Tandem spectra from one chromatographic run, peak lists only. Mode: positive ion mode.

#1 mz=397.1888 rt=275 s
97.9659,27  113.9665,16  114.9623,19  115.9594,100
127.9901,18  133.9690,27  142.0069,21  168.1278,14
169.9983,24  182.0120,16  185.9972,15  212.9124,17
224.9942,15  227.9247,17  229.9182,19  243.9334,16
245.9315,17  246.8740,15  247.9332,35  265.9368,17
269.9305,16  295.9734,16  311.9438,30  313.9378,15
326.9909,15  329.9579,26  351.9597,19  373.9625,25

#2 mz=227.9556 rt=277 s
97.9683,73  97.9895,29  98.9699,17  100.9295,72
101.9404,23  102.8959,15  105.9347,33  113.9627,32
115.9581,16  116.9478,31  117.9335,51  118.9430,58
119.9470,20  120.9431,19  128.9375,33  135.9456,50
141.9569,21  142.9607,18  144.9210,26  145.9286,100
153.9570,20  163.9387,91  179.0820,15  181.9479,29
184.1017,17  184.9955,17  185.9267,26  222.9918,16

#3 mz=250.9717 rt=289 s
98.9917,8  99.9890,5  100.8735,7  113.9640,13
114.9628,11  115.9588,100  117.9629,5  118.9902,6
133.9697,41  147.1117,6  150.9750,5  151.9756,6
166.9317,5  167.9154,7  169.9032,5  170.9556,5
180.9249,5  184.9118,6  187.9216,8  193.9726,5
198.9261,6  199.9311,5  200.9132,6  206.9279,7
208.9200,7  209.9428,8  211.9795,6  227.8717,6

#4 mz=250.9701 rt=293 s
92.9422,10  111.0838,9  113.9616,14  114.9647,8
115.9592,100  116.9602,6  117.9625,8  120.9103,6
133.9691,42  134.0097,6  135.8685,6  151.9822,14
152.9573,7  164.9980,7  168.9717,7  176.9154,8
184.9604,13  185.9485,7  190.9337,6  192.9468,8
198.9289,6  199.9338,6  208.9516,7  227.0263,7
241.8342,6  243.7825,7  247.8808,8  248.8958,7

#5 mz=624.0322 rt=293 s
477.9868,4  540.0044,11  622.0286,100

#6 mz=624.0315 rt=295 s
477.9869,4  540.0040,11  558.0136,4  622.0283,100

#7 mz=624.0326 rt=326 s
477.9872,4  540.0046,11  558.0147,4  622.0285,100

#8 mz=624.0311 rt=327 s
477.9874,6  540.0043,14  558.0142,5  622.0286,100

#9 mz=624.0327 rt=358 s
477.9883,5  540.0045,13  558.0154,4  622.0286,100

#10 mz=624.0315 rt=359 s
477.9882,5  540.0041,14  622.0286,100

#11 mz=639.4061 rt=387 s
133.0842,13  160.0544,16  164.1110,17  166.0930,14
169.1142,11  177.1106,11  190.1493,12  191.1291,12
217.9133,14  255.2396,12  264.2640,12  272.1975,12
312.3029,11  318.1969,11  328.1126,11  335.1304,12
349.1057,11  354.2013,12  388.8120,12  445.5423,13
481.6715,11  571.3721,11  574.4124,13  584.4798,14
591.6912,11  600.0468,12  636.9110,13  639.4084,100

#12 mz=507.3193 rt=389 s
111.0216,7  172.9826,7  188.0963,8  189.0134,8
205.0253,7  228.1359,8  230.9216,7  233.1228,7
239.9584,7  250.0543,7  260.1024,8  295.0258,9
299.0108,8  307.7903,7  309.1029,9  344.1822,7
347.8872,7  355.8028,9  381.1843,8  383.0893,7
386.7287,7  426.2557,10  427.2905,7  460.1597,11
499.8768,7  502.9570,8  505.1929,8  507.3197,100

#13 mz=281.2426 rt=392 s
74.0540,6  92.0560,8  93.0671,7  94.0289,7
97.1010,8  121.0251,15  134.0933,7  135.1160,7
149.0203,100  149.0474,6  150.0232,27  151.0172,7
152.0303,6  153.1326,5  170.9755,6  174.8750,6
177.1699,8  185.9842,6  190.8710,8  192.8755,7
198.8660,6  200.8670,8  205.1878,6  206.8883,6
207.8888,6  208.8773,6  236.8772,6  271.1880,6

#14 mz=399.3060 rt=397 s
98.9598,18  103.9578,11  115.9640,85  116.9711,23
117.9346,11  117.9574,30  122.9230,11  131.9675,12
133.9746,14  135.9701,12  155.0791,11  172.9912,20
175.0056,11  183.0558,12  183.9483,12  185.9515,12
187.0047,13  187.0400,11  197.9889,12  209.0151,11
229.9171,12  264.9300,18  275.0812,16  279.9655,15
297.1370,14  331.9508,12  332.9327,13  399.3067,100

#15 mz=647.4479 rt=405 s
123.1104,6  125.1292,5  133.0847,5  157.1015,6
177.1049,10  187.1112,5  193.1050,5  196.0802,5
213.1073,6  214.1474,5  221.1323,7  241.8097,6
246.1408,6  303.1694,5  308.1319,5  329.1705,5
331.2655,5  347.2197,5  347.2697,6  444.7756,7
453.3365,5  462.9116,6  475.7917,5  475.8307,6
538.8398,5  544.0387,5  644.3956,5  647.4506,100

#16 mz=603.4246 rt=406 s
101.0568,11  102.0647,11  117.0999,11  118.0871,10
133.0770,22  151.0813,12  161.1108,12  166.0811,13
173.0932,10  201.9890,11  205.1370,13  216.9083,10
228.1665,14  243.0356,11  254.9315,11  255.1061,10
285.0031,12  314.1666,12  321.1208,12  343.2056,17
360.1805,11  389.2098,10  417.7334,11  423.2769,10
515.3531,10  597.0019,11  601.3570,11  603.4224,100

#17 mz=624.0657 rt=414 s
476.0157,5  478.0138,6  540.0322,12  558.0431,5
622.0603,100

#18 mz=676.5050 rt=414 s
103.0819,15  133.0909,19  144.0816,11  146.1060,12
157.1136,12  162.9169,11  167.0994,10  177.1218,36
187.1228,18  213.1121,14  215.2066,16  260.1699,12
268.0882,10  313.2017,10  345.1973,14  355.1550,10
361.2308,14  367.1906,12  401.2783,11  475.3151,11
489.3345,14  551.3472,11  630.1157,11  673.1511,11
674.1472,13  674.4756,18  674.8132,13  676.5052,100

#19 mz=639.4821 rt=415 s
102.0742,18  103.0799,21  117.0968,10  124.0856,11
133.0917,17  166.0962,10  177.1205,24  182.0767,12
187.1229,12  191.1358,11  227.1415,11  236.1616,11
311.3067,19  317.2081,13  459.2847,12  533.3535,10
558.4291,14  578.4025,10  590.3049,10  605.4384,10
615.7752,11  624.2043,10  637.5573,15  639.4814,100

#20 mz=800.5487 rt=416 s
103.0795,6  117.0896,11  121.1028,6  124.0783,7
141.1662,9  146.0907,7  161.1135,6  228.1779,6
232.1313,8  242.1898,9  294.2039,6  296.8624,6
301.2521,7  315.2901,8  343.2071,8  386.2754,6
387.2227,10  445.2709,12  448.7065,7  461.2677,7
503.3156,7  664.1183,7  687.7922,6  721.4808,7
742.1617,7  751.1728,6  760.5288,7  800.5497,100

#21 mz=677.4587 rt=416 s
117.0907,23  122.0672,10  124.0814,11  133.0870,19
141.1620,14  144.0716,14  158.0986,14  160.9708,11
161.1154,14  177.1120,13  203.1225,12  215.1225,10
221.1348,11  264.1929,10  287.2121,9  295.8666,11
308.2211,14  311.2037,11  312.9490,11  317.1881,21
329.1957,17  335.1416,11  373.2718,10  377.2765,10
387.2391,15  485.3405,14  675.4789,32  677.4607,100

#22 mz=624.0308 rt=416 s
477.9877,7  540.0040,12  558.0143,4  622.0270,100

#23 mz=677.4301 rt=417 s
102.0646,9  133.0790,24  141.1566,21  142.1690,9
144.0714,15  146.0873,23  177.1058,16  186.0896,9
199.1952,16  206.1506,9  219.1475,10  227.1064,9
229.2054,16  238.1287,9  310.1999,12  345.2921,9
387.2127,9  394.2339,10  477.2554,9  498.2454,9
503.2918,9  536.2814,11  563.3488,9  649.4142,12
658.8905,9  674.4913,10  675.4379,24  677.4313,100

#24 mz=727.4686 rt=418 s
101.0768,7  107.0849,7  117.0851,12  125.0891,6
131.0635,10  133.0773,12  141.1551,7  142.1572,7
144.0833,7  147.1007,9  155.0920,7  175.1314,6
177.1033,15  199.1951,13  217.1530,6  228.1590,7
243.2199,8  247.8013,7  250.1677,11  389.1943,7
559.3494,7  621.3950,6  622.9487,6  672.9089,7
685.4053,20  686.4124,11  725.4351,6  727.4728,100

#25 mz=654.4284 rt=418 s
100.0702,9  117.0821,12  144.0690,11  147.0992,11
168.0433,11  174.0587,10  177.1064,14  178.1021,13
183.0987,11  184.8795,12  191.1171,13  200.0236,9
203.1393,9  213.0976,10  221.1460,10  287.1795,10
294.2015,11  302.1783,9  307.0874,11  431.2401,11
445.2471,13  522.8667,10  574.2628,10  605.7007,9
621.4365,9  651.5162,13  652.4138,14  654.4299,100

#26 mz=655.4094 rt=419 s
102.0600,19  103.0689,23  115.0708,12  117.0842,18
133.0803,29  158.0766,13  173.1366,13  177.0964,36
179.1219,13  194.1160,12  233.1510,12  243.2140,18
249.1601,17  264.1088,13  286.1516,15  314.2538,12
327.2010,14  329.2149,13  331.1490,17  373.2067,38
409.2184,13  411.2274,13  511.3532,13  635.3527,13
653.4250,34  653.5128,25  653.7341,21  655.4098,100

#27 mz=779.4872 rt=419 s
133.0803,10  141.1536,11  146.0814,8  149.0767,7
173.1052,19  177.0998,8  178.1029,14  184.8858,8
199.1936,11  218.0759,8  228.1521,15  257.1788,11
257.2319,13  263.1728,7  287.6870,8  293.7058,9
294.1897,7  325.8603,8  366.2360,7  499.3315,8
635.0421,8  640.0309,7  663.0598,8  761.5801,8
776.1484,9  777.1172,11  777.5054,19  779.4855,100

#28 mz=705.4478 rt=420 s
103.0666,13  129.0837,16  141.1598,14  151.0759,18
167.0859,10  177.0988,18  182.0575,9  186.1005,10
186.9524,9  199.0792,21  199.1934,19  205.1265,16
233.1574,11  250.1620,11  265.1694,10  272.1866,10
283.2405,10  303.1554,11  329.2311,11  373.2050,11
375.2007,15  391.2414,10  495.2380,20  551.2858,10
663.3515,10  702.0864,25  703.4875,72  705.4457,100

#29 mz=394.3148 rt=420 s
94.1234,2  115.9566,2  116.9746,4  126.9593,2
134.0858,21  135.0892,4  141.0098,4  149.0165,2
155.0278,2  156.9993,2  158.9705,4  165.1265,2
168.0151,3  169.0266,2  172.9966,2  174.9848,2
187.0043,2  190.9830,3  220.9680,2  243.1568,2
252.0707,2  313.1407,4  322.2289,6  323.2283,3
331.1477,4  335.0699,2  392.1805,2  394.3161,100

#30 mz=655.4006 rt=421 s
100.1069,9  115.0661,9  131.0993,9  133.0761,9
146.0781,9  159.1284,9  173.0848,9  177.0964,11
199.1867,19  206.9986,14  215.7662,9  243.2089,11
257.2256,9  315.2714,9  446.2477,11  447.2540,14
471.8013,9  483.2291,8  577.3268,9  600.6691,9
652.4816,9  653.0723,10  653.4135,19  653.4789,9
653.7174,12  655.4019,100

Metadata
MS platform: maXis
Method: aqueous extract, maXis
Run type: blank
Data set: Human dataset
Accession: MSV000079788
